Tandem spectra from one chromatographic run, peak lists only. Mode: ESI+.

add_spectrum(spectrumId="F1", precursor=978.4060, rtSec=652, MZ=np.array([69.0367,110.0534,177.1091,265.1585,266.1754,279.2365,285.0762,369.4234,377.2952,391.1381,434.2499,457.1046,485.1776,518.9115,527.1761,557.3608,578.6983,594.2581,656.2231,698.4479,711.7857,734.7554,759.2674,817.3156,870.1833,889.4238,890.3841,893.4205,907.7949,912.6574,917.3943,925.8517,949.4022,960.0568,978.4014]), RelativeIntensity=np.array([5,2,2,2,3,2,1,2,2,1,1,3,4,1,1,1,2,2,1,1,1,2,2,1,2,2,2,2,2,1,2,2,3,2,100]))

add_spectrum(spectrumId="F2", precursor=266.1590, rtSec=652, MZ=np.array([67.0520,67.0619,79.0538,81.0713,83.0850,85.0121,98.9784,98.9873,109.1000,119.0847,122.9829,123.0812,136.0542,139.0735,152.0658,177.0546,195.1056,196.1124,196.1347,202.0657,203.1837,207.0418,208.1127,208.1254,209.0345,209.1140,219.0917,220.1302,222.0979,222.1174,223.1029,223.1342,226.0650,236.1459,250.1570,266.1572]), RelativeIntensity=np.array([11,39,14,14,12,11,22,25,25,12,22,11,13,21,23,15,58,29,11,13,17,22,38,25,14,28,21,14,15,13,11,14,25,32,19,100]))

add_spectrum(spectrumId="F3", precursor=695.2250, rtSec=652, MZ=np.array([160.0797,218.0438,297.0812,299.1281,315.0517,315.0677,327.0876,328.0840,328.0951,345.0646,345.0925,346.0713,346.0923,347.0953,359.0908,359.1041,360.0971,376.2179,385.1483,386.1715,407.1400,408.1508,416.1697,571.1539,572.1491,602.1699,602.1955,603.1942,604.1894,605.1891,606.2086,633.1959,633.2163,634.2073,654.3792,666.2565]), RelativeIntensity=np.array([6,34,9,5,9,8,9,5,6,11,10,5,40,11,6,22,5,7,6,6,8,6,7,15,10,70,50,100,26,9,5,45,34,64,5,5]))

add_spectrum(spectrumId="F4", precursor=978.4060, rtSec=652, MZ=np.array([170.0631,184.0659,281.1071,326.1876,331.1487,368.4193,386.3256,394.1564,475.8171,486.1411,581.7725,598.3046,605.2015,645.3669,653.2418,658.2612,662.4540,750.7823,786.9880,806.8283,819.3146,821.6121,835.4438,835.8615,851.4086,888.3312,905.3960,915.4680,919.4935,922.5176,925.7652,938.4411,948.3334,961.5074,964.5051,978.3995]), RelativeIntensity=np.array([2,2,1,1,1,2,1,1,2,1,1,3,1,1,2,1,1,2,2,3,2,1,2,1,1,2,2,1,2,2,2,1,1,2,2,100]))

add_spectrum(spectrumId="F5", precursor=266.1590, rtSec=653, MZ=np.array([80.9732,85.1057,91.0502,91.0561,95.0888,98.9849,98.9927,99.0811,113.0602,121.1011,122.0207,133.1148,137.1293,156.0893,156.8901,156.9764,157.1027,165.0665,171.0785,195.1017,195.1106,196.1148,196.1248,208.1101,209.1237,211.1433,222.0972,223.1361,236.1008,237.1469,248.1583,250.1391,251.0654,251.1217,251.1555,251.1726]), RelativeIntensity=np.array([11,10,12,11,24,75,26,10,11,13,11,18,11,15,10,10,12,10,10,26,10,12,15,10,11,13,13,28,10,12,15,10,100,11,13,78]))

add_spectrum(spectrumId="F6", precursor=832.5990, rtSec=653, MZ=np.array([101.0544,101.0623,117.0950,159.0997,159.1050,160.0734,175.1427,205.1038,217.1420,259.1159,273.1205,347.1269,355.0706,460.1337,470.2353,481.1622,491.1632,502.2552,509.3940,525.3074,533.1598,573.4767,635.3872,641.3842,660.2158,668.3610,672.2828,730.3555,747.3732,765.7935,772.3264,802.3374,803.4951,811.4563,812.4194,832.5964]), RelativeIntensity=np.array([29,100,13,19,8,16,11,8,18,7,7,9,12,7,10,7,9,9,8,7,7,8,16,10,9,12,18,7,8,8,14,28,7,8,10,80]))

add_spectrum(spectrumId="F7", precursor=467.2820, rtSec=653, MZ=np.array([300.0637,385.1801,386.1821,387.1823,391.1921]), RelativeIntensity=np.array([2,100,18,3,3]))

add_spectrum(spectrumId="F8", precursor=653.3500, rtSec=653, MZ=np.array([149.1008,160.0795,169.0958,175.1302,178.0607,235.0927,257.1157,332.1364,337.1371,343.1361,353.2026,355.1173,384.1408,385.1950,388.2615,389.8190,402.1471,409.2448,425.1845,431.1752,465.2517,468.2828,481.3097,521.4079,522.2922,523.1838,523.2324,543.4084,549.0198,573.2222,574.1925,577.2090,593.3502,607.2253,628.3151,633.3583]), RelativeIntensity=np.array([83,75,53,55,55,38,37,40,38,68,50,38,40,43,70,50,42,45,40,60,38,38,57,48,100,42,42,82,48,60,73,57,43,57,48,55]))

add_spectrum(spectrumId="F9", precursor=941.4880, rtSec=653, MZ=np.array([117.0572,160.0796,173.1351,281.1653,331.1565,393.8987,398.1685,415.1853,507.1267,533.6222,537.3962,538.8732,587.6846,632.6017,636.2112,668.2180,715.2793,728.9140,745.8460,752.1949,802.9333,819.8799,825.2648,848.3401,862.4036,879.4547,886.7358,887.9034,904.4584,910.3420,911.4570,920.5066,922.3437,923.4535,927.7655,941.4949]), RelativeIntensity=np.array([2,2,2,2,3,1,1,1,2,1,2,1,1,2,1,2,3,1,2,2,1,2,3,2,1,1,1,4,2,2,2,6,2,1,2,100]))

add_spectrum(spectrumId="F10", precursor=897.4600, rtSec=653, MZ=np.array([117.0609,145.0561,219.1260,242.1792,288.1104,358.1388,389.0990,419.2114,431.1391,431.2442,435.1096,440.2003,443.1660,511.2412,520.2759,535.3569,536.2467,553.3812,632.1985,633.2736,639.3000,731.1887,736.8621,739.2569,750.3683,788.1230,802.6610,820.9046,832.9741,852.9158,856.3967,866.3702,868.3057,868.3414,876.4658,897.4597]), RelativeIntensity=np.array([1,3,1,2,1,1,1,1,2,2,1,1,1,1,1,1,1,2,1,1,1,1,1,1,2,1,1,2,2,1,1,2,1,2,1,100]))

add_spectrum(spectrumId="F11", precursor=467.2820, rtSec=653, MZ=np.array([186.0484,385.1809,386.1767,386.1931,427.1986]), RelativeIntensity=np.array([2,100,10,2,2]))

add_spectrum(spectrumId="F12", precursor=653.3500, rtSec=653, MZ=np.array([93.0682,145.0593,152.0559,160.0808,207.7630,240.1248,251.1320,295.1471,315.2013,406.1300,421.9810,425.1833,436.2903,491.3154,495.2673,513.2872,517.2346,533.3449,547.2261,556.3863,568.3505,576.2821,591.2358,592.2820,607.2510,608.3331,613.3331,617.3000,617.4036,621.8979,622.2675,623.4034,624.3936,625.2515,625.3792,646.3351]), RelativeIntensity=np.array([27,34,52,94,29,37,30,100,34,35,29,30,29,37,27,42,30,56,34,72,42,27,31,31,27,33,42,29,41,27,54,31,30,36,31,31]))

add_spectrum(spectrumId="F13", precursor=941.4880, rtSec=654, MZ=np.array([287.1100,320.1482,388.0568,421.2806,460.2242,472.1964,499.9666,523.2575,553.2877,570.2163,613.2438,629.2572,647.2715,661.0434,667.2984,669.2832,672.9162,719.2894,738.4183,776.2055,782.4050,800.4118,809.2984,814.3415,842.2769,845.8373,875.4767,879.2686,879.4797,879.5546,881.3262,906.1070,906.8008,912.3542,932.4896,941.4930]), RelativeIntensity=np.array([2,3,2,2,2,3,2,2,2,2,2,2,3,3,2,2,2,2,3,2,2,2,3,2,2,3,2,2,2,2,3,2,3,5,3,100]))

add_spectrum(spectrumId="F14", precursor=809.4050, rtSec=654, MZ=np.array([113.0550,133.0895,160.0764,248.1050,301.1584,313.1029,321.1466,381.8890,382.1324,401.0402,447.3424,455.7414,460.0866,469.2168,472.2549,577.2897,601.2555,628.3766,633.1992,643.0948,662.1786,663.2452,677.3445,689.4310,690.2761,706.1920,707.3066,729.3303,737.3348,747.2933,765.1454,769.3565,776.6129,779.4409,787.4783,809.4073]), RelativeIntensity=np.array([1,2,2,2,2,2,3,1,2,2,1,2,2,2,1,2,2,2,2,1,1,2,2,3,1,2,1,1,1,1,2,2,1,1,1,100]))

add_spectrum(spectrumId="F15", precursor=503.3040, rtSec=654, MZ=np.array([120.0415,125.0480,144.0745,195.1760,209.0104,233.0712,234.1183,243.1292,244.2088,286.1977,303.1907,310.1944,326.1692,379.1598,380.1562,385.1800,385.1985,385.9871,390.0665,392.1665,394.1919,398.9824,399.3198,403.3161,420.2283,426.2195,437.2061,438.2808,444.2397,446.7340,451.2398,456.1797,458.3416,463.1067,467.3002,473.2029]), RelativeIntensity=np.array([18,17,20,19,16,19,22,17,22,16,16,23,29,22,29,22,53,16,27,19,22,22,19,20,17,16,24,23,28,19,16,19,16,26,100,33]))

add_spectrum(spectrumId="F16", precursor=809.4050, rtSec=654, MZ=np.array([109.0702,259.1196,310.1333,315.1590,361.2359,418.1953,490.1905,517.0786,517.0936,534.2795,553.2391,562.6193,584.6710,592.8941,605.2073,610.2885,628.3339,634.3228,640.3826,641.3559,643.9078,665.4022,694.3046,700.8359,711.4477,726.1561,731.3579,747.3365,756.4075,778.1476,778.4803,792.0093,794.2064,798.0723,802.3542,809.4062]), RelativeIntensity=np.array([3,1,1,1,1,1,2,2,1,2,1,3,2,1,2,1,1,1,1,1,3,1,1,2,2,3,1,2,2,1,1,1,1,3,1,100]))

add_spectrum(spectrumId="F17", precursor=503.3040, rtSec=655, MZ=np.array([59.0670,110.1106,131.0820,138.0972,140.1027,177.0539,205.0788,211.0591,252.1884,258.2078,266.1985,279.1974,292.1023,307.1842,309.2079,310.1206,317.3220,323.1919,356.1539,357.2694,363.1948,366.0841,371.2545,372.2110,381.1634,390.0714,399.1536,410.2377,421.1952,457.3311,460.1920,467.3116,471.1472,473.1872,488.1749,503.3049]), RelativeIntensity=np.array([39,20,16,43,23,21,23,16,16,15,36,17,20,19,17,19,17,25,21,19,37,19,21,34,15,20,22,25,30,17,15,43,15,16,25,100]))

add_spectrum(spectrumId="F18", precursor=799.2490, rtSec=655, MZ=np.array([117.0596,128.0491,145.0541,160.0758,161.0770,429.1291,550.1777,551.1799,581.2000,582.1915,582.2188,583.1981,639.1819]), RelativeIntensity=np.array([3,3,4,100,6,5,2,2,64,11,11,5,7]))

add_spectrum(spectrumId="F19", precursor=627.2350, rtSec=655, MZ=np.array([117.0550,130.0650,133.0889,135.0908,207.1434,249.1559,312.1739,369.1188,369.1386,370.1293,371.1346,378.1271,392.1334,394.1854,411.2855,414.1814,417.1612,435.3706,463.1687,504.2173,511.7060,518.3474,542.3071,551.3414,558.2502,565.3036,581.2692,593.4805,595.3030,596.1854,596.2288,596.2498,596.3820,597.2071,597.2399,612.2484]), RelativeIntensity=np.array([2,3,2,3,3,4,4,6,3,3,4,2,5,3,3,5,5,3,10,3,3,3,4,3,3,3,5,3,4,2,100,49,5,5,88,2]))

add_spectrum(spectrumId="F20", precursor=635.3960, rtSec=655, MZ=np.array([85.0387,89.0666,109.1014,130.0661,160.0822,273.1049,273.1417,290.1873,297.1059,300.8442,330.1748,330.1881,369.1920,371.1428,372.2746,379.1556,424.1261,445.2048,451.2184,452.2423,471.8613,475.1477,483.1539,484.4731,530.8370,532.1553,542.1458,544.2841,574.2029,574.2374,575.4261,578.3464,599.8266,604.2870,617.3964,618.3888]), RelativeIntensity=np.array([42,74,46,67,100,44,39,44,52,49,63,61,40,46,39,37,53,44,42,53,51,44,39,95,46,42,47,44,44,46,46,44,81,42,47,72]))

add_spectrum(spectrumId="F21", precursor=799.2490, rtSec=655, MZ=np.array([117.0550,128.0513,145.0518,160.0756,161.0820,429.1180,550.1807,581.2019,582.2000,620.2103,621.2211,639.1714,639.1982,640.1656,675.9434,737.2478,794.1183]), RelativeIntensity=np.array([2,2,4,100,3,8,4,77,18,6,3,6,2,3,2,2,5]))

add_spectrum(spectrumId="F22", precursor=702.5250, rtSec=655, MZ=np.array([89.0546,104.1137,133.0886,175.0959,177.1160,221.7495,248.0970,258.1225,284.1771,310.1954,319.1364,333.2026,336.1854,341.0894,360.1426,379.1800,406.9626,412.1548,459.2853,468.3083,469.3152,494.2744,497.3229,503.3114,504.2919,579.4130,613.2861,615.3772,621.3172,622.7064,628.3443,645.2683,645.3372,662.4249,671.2653,679.0831]), RelativeIntensity=np.array([16,6,100,10,19,7,7,8,6,7,9,7,8,9,7,7,7,21,7,8,9,12,7,45,18,8,8,7,9,10,9,11,11,7,8,11]))

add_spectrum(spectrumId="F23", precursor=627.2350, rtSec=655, MZ=np.array([89.0635,113.1396,123.0792,133.0880,148.0462,233.1752,265.1174,271.2681,281.1524,331.1131,369.1277,370.1161,370.1353,370.1557,372.2369,383.1914,389.1167,409.0943,409.2351,424.1938,445.2942,452.1466,458.3182,463.2974,466.1903,466.2246,506.1566,515.7630,550.3553,584.2321,596.2369,596.3339,597.2305,597.2623,598.2367,610.3762]), RelativeIntensity=np.array([6,4,9,6,6,3,3,4,3,6,4,8,6,12,5,3,3,3,4,3,11,4,4,4,6,5,3,4,5,4,100,4,61,4,3,4]))

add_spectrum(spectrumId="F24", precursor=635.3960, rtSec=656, MZ=np.array([160.0805,203.1059,207.1873,229.1524,259.1364,304.1961,315.0553,320.1306,330.1953,333.2284,335.1935,390.1713,415.1830,427.1041,456.8412,460.1083,482.2184,505.1482,533.1877,533.2764,533.3387,536.3898,539.4098,545.2704,554.2508,558.2222,574.2206,574.2427,576.3773,577.4205,595.3341,599.2953,607.4019,618.4568,618.5588,635.3901]), RelativeIntensity=np.array([16,14,13,14,21,18,26,27,25,15,15,15,13,14,15,16,16,15,20,14,14,19,16,13,13,15,16,19,22,14,15,18,14,47,21,100]))

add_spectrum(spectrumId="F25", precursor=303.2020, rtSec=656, MZ=np.array([91.0537,93.0752,95.0861,105.0735,109.1017,115.0741,116.0696,119.0868,123.1220,133.1012,135.1212,145.1027,147.1152,148.1284,149.1315,159.1050,159.1205,161.1313,163.1468,173.1340,175.1525,183.1164,194.1280,201.1621,201.1749,202.1626,202.1731,215.1786,215.1926,227.1813,228.1932,257.2257,257.2408,258.2258,272.0950,303.1979]), RelativeIntensity=np.array([9,8,14,28,29,10,10,40,18,35,9,70,24,11,13,10,17,10,12,16,12,11,9,57,16,9,8,11,18,12,10,100,14,9,17,11]))

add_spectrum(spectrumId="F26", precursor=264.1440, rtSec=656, MZ=np.array([81.0700,95.0469,103.0567,107.0845,144.0884,165.1212,182.1053,191.0010,194.0915,206.0933,207.0217,207.0319,207.0435,207.0973,207.1077,208.0384,208.1123,208.1282,209.0932,217.0720,219.1354,220.1144,221.1218,221.1403,222.1265,222.1400,234.1335,235.1468,236.1173,238.8148,247.1116,248.1076,248.1357,249.0638,249.1521,250.1521]), RelativeIntensity=np.array([11,7,15,6,7,8,9,6,6,9,32,100,22,10,27,27,15,10,28,6,8,12,44,7,31,8,24,17,14,7,7,6,7,26,32,10]))

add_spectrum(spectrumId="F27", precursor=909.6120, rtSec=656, MZ=np.array([130.0608,160.0803,177.1156,324.1653,329.1237,329.1994,352.2112,372.2047,415.2591,433.2596,470.2254,477.2929,478.2970,540.2142,554.2660,604.2678,607.5043,608.0460,631.1934,655.3212,680.9172,732.4467,788.4642,838.6423,843.2863,851.4689,857.4943,864.5436,875.1412,875.5223,877.4351,879.3160,879.3469,880.2651,892.5421,909.6180]), RelativeIntensity=np.array([3,10,5,3,3,6,5,3,4,3,2,4,4,6,3,3,5,3,3,3,3,2,3,3,2,3,2,3,3,3,3,4,2,5,3,100]))

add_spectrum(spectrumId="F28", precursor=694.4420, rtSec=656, MZ=np.array([71.0852,160.0737,160.0801,184.0724,184.0797,218.0431,241.1805,279.0944,305.1429,312.6628,337.2063,340.1165,357.2008,386.1859,406.2715,415.3914,428.1112,442.1938,447.2387,461.2820,524.7195,533.2249,535.1674,537.7036,548.3485,572.1784,573.1956,578.3007,602.1476,602.8874,603.7916,631.3385,633.2357,635.2460,680.2057,694.4487]), RelativeIntensity=np.array([4,7,4,9,16,9,5,4,4,5,4,4,6,12,4,4,7,4,10,15,4,4,4,5,4,4,5,9,5,5,3,3,3,6,4,100]))

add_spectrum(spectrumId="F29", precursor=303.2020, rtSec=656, MZ=np.array([91.0564,93.0733,95.0857,105.0712,107.0816,107.0899,109.1072,110.1117,119.0871,121.1017,131.0921,133.1009,143.0941,145.1039,147.1179,150.1339,157.1060,159.1231,161.1302,163.1480,164.1545,165.1275,173.1320,175.1505,175.1591,183.1164,187.1469,188.1532,201.1643,202.1712,215.1806,243.0846,257.2263,258.2332,267.2112,286.2371]), RelativeIntensity=np.array([6,11,15,28,7,11,15,8,17,7,11,24,9,50,23,6,9,16,7,9,7,8,19,7,9,7,19,7,100,35,10,9,94,41,7,18]))

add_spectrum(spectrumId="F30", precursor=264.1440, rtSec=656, MZ=np.array([72.0854,95.0872,97.0329,118.0727,144.0774,148.0916,175.9468,179.1013,179.1305,183.0752,191.0025,194.0976,194.8573,196.1243,207.0329,207.0443,207.1001,207.1080,208.0298,208.1085,208.1190,220.1224,221.0963,221.1218,221.1344,222.1184,222.1281,222.1426,234.0355,234.1317,235.1387,249.0635,249.1500,249.1608,250.1567,250.1699]), RelativeIntensity=np.array([8,7,7,16,16,10,8,8,7,17,8,15,9,11,100,36,34,13,27,42,8,13,10,72,14,9,38,7,8,41,59,42,12,8,16,8]))

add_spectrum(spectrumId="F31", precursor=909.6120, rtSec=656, MZ=np.array([112.0935,145.0524,160.0843,200.0294,222.1505,232.0734,257.1076,289.1179,319.1534,337.8550,370.2517,374.1654,374.2244,461.1829,462.1616,472.2628,490.2050,522.2815,558.1562,621.2213,667.3329,678.4548,684.6378,685.4694,689.3693,725.3074,749.3783,764.2465,767.7122,782.2607,810.0141,812.8635,817.4399,879.3207,892.4074,909.6100]), RelativeIntensity=np.array([2,2,4,3,4,2,4,2,8,2,2,2,2,2,2,2,2,2,3,3,4,3,3,2,3,2,3,2,4,3,3,3,2,2,2,100]))

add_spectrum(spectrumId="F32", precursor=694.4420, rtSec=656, MZ=np.array([117.0616,145.0560,159.0375,160.0778,184.0748,218.0516,239.1709,258.1081,269.0919,275.1169,279.2265,292.2350,315.0900,315.1949,319.1510,397.2370,415.2919,416.1728,444.1263,461.7804,491.2166,509.1794,545.2101,545.2315,553.4476,556.2352,568.0597,574.3740,598.7665,603.2014,613.3184,632.3016,633.1946,660.3605,664.2219,694.4453]), RelativeIntensity=np.array([3,4,3,13,13,4,3,3,7,3,3,3,4,4,4,6,3,3,3,8,4,3,3,5,3,3,3,4,3,5,3,3,8,4,5,100]))

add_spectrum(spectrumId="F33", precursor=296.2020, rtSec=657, MZ=np.array([69.0730,70.0808,81.0681,83.0465,102.0913,106.0799,111.1212,113.0603,122.1059,124.0850,137.0974,196.1042,198.1287,199.1335,199.1472,207.0320,210.1355,212.1403,213.0668,214.0664,214.1315,214.2194,224.1064,225.1479,239.1753,248.9889,253.1865,255.1267,256.2621,265.0188,265.0357,280.1186,281.0528,281.2140,282.0586,282.2191]), RelativeIntensity=np.array([8,33,14,8,15,13,10,15,8,8,8,18,13,10,26,17,17,9,10,10,9,10,8,18,13,39,8,8,14,100,13,12,99,10,12,18]))

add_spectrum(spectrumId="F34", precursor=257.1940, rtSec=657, MZ=np.array([79.0556,81.0764,91.0532,93.0762,104.1125,107.0864,119.0868,121.1037,121.1079,131.0898,132.0976,135.0898,143.0847,145.0905,147.1161,155.0724,156.0463,159.1182,171.1118,172.1124,175.1500,179.0134,183.0629,184.1111,185.1370,201.1566,202.1713,211.0487,211.0977,214.0700,217.0790,225.1294,225.1552,229.0856,230.0932,231.1029]), RelativeIntensity=np.array([21,25,41,22,35,49,39,38,22,29,40,26,23,22,100,33,34,52,66,32,25,21,48,22,22,48,21,59,27,28,25,26,24,27,25,39]))

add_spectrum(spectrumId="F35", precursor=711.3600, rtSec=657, MZ=np.array([130.0351,177.1023,234.0097,271.1637,332.1576,337.2309,371.9243,376.0791,396.2527,397.1244,446.2230,475.2209,476.2270,490.2129,500.2392,507.2281,521.2241,521.2689,531.3099,539.3018,545.2468,551.2458,564.7809,591.3279,605.2765,632.2493,651.2543,651.3494,651.3699,652.3487,675.3546,679.2731,680.2538,693.3133,697.2749,711.3679]), RelativeIntensity=np.array([3,3,5,4,3,7,3,3,4,3,5,4,7,9,3,3,3,6,3,3,4,7,3,17,6,3,3,11,14,6,3,10,10,3,4,100]))

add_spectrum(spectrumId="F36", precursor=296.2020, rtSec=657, MZ=np.array([81.0701,102.0910,133.0583,144.0851,145.1477,160.0854,171.1399,185.1231,192.9800,196.1135,201.1347,207.0308,207.0381,209.1046,211.1365,212.1443,224.1457,225.1552,235.0596,241.1782,248.9851,248.9963,250.0805,251.2039,252.1003,252.1708,254.1982,254.2435,256.2603,256.2796,265.0172,265.0357,266.1562,268.0914,281.0500,281.0710]), RelativeIntensity=np.array([15,9,22,8,7,19,11,18,10,13,16,30,25,9,15,16,23,59,10,8,28,13,8,9,14,12,22,8,13,10,100,25,8,10,55,8]))

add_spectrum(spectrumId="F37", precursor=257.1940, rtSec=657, MZ=np.array([95.0829,95.0889,104.1100,105.0787,109.0990,117.0548,117.0638,117.0714,130.0620,131.0836,137.1388,145.0987,145.1043,145.1142,147.1239,148.0814,148.1543,157.0866,157.1014,159.1155,162.0999,172.1288,184.0538,189.0620,199.1402,199.1484,201.1720,203.0561,211.0338,211.0526,212.1223,215.1783,230.0986,242.0866,243.0922,255.0914]), RelativeIntensity=np.array([22,20,27,59,43,24,21,18,21,25,21,53,43,45,45,35,21,49,22,38,19,32,18,23,25,20,55,23,35,41,36,26,61,35,22,100]))

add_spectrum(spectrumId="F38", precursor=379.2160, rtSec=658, MZ=np.array([79.0552,93.0701,93.0823,107.0850,108.0499,109.0300,119.0942,140.0798,150.1314,167.0512,168.0077,168.0629,171.1087,198.0539,211.8728,219.1069,225.0844,228.2071,229.0715,235.1302,293.1311,293.1467,297.2375,298.2422,313.2101,333.1678,334.1607,335.8349,338.2470,339.0362,339.1472,361.2129,361.2426,365.0076,379.2178]), RelativeIntensity=np.array([4,9,8,4,10,4,6,5,4,6,4,6,4,5,6,5,4,12,5,4,7,4,100,21,9,4,4,7,7,7,4,4,4,4,4]))

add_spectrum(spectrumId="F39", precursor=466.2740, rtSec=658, MZ=np.array([130.0684,135.0067,139.1124,148.0728,169.0879,174.0860,179.1392,181.0516,224.9402,235.1710,245.1091,255.2198,255.2330,267.1608,273.1041,283.0537,285.0870,286.1438,289.7893,291.1236,295.1281,385.1455,385.1792,386.1658,386.1810,392.2378,402.0739,403.2842,405.1195,416.7548,422.2303,424.2417,425.2475,449.2995,457.8793,461.8310]), RelativeIntensity=np.array([3,3,3,3,4,2,3,3,3,4,3,3,7,4,3,4,3,3,3,3,9,3,100,5,4,3,3,3,4,5,7,3,3,3,4,3]))

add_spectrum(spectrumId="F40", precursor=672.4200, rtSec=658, MZ=np.array([160.0804,161.0813,173.1129,174.0332,177.1163,191.1730,198.0657,233.1759,285.1066,294.0451,314.2460,329.3065,369.1735,385.1891,391.1293,395.2412,418.1814,419.2379,423.9757,440.1871,495.7018,534.8039,570.1743,581.1873,581.2704,583.2772,589.0899,589.1616,590.0090,594.3137,613.8773,628.1257,632.0236,642.2834,651.2947,655.4068]), RelativeIntensity=np.array([39,90,37,73,39,37,34,36,59,41,34,39,46,60,46,100,33,34,40,49,40,33,34,39,56,73,34,41,56,34,51,34,34,39,33,46]))

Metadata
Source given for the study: cover crops
Preparation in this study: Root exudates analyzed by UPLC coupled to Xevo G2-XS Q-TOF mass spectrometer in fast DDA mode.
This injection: material: root exudate
Dataset: CoverCrop RootExudates LCMS/MS DDA
Keywords: cover crops
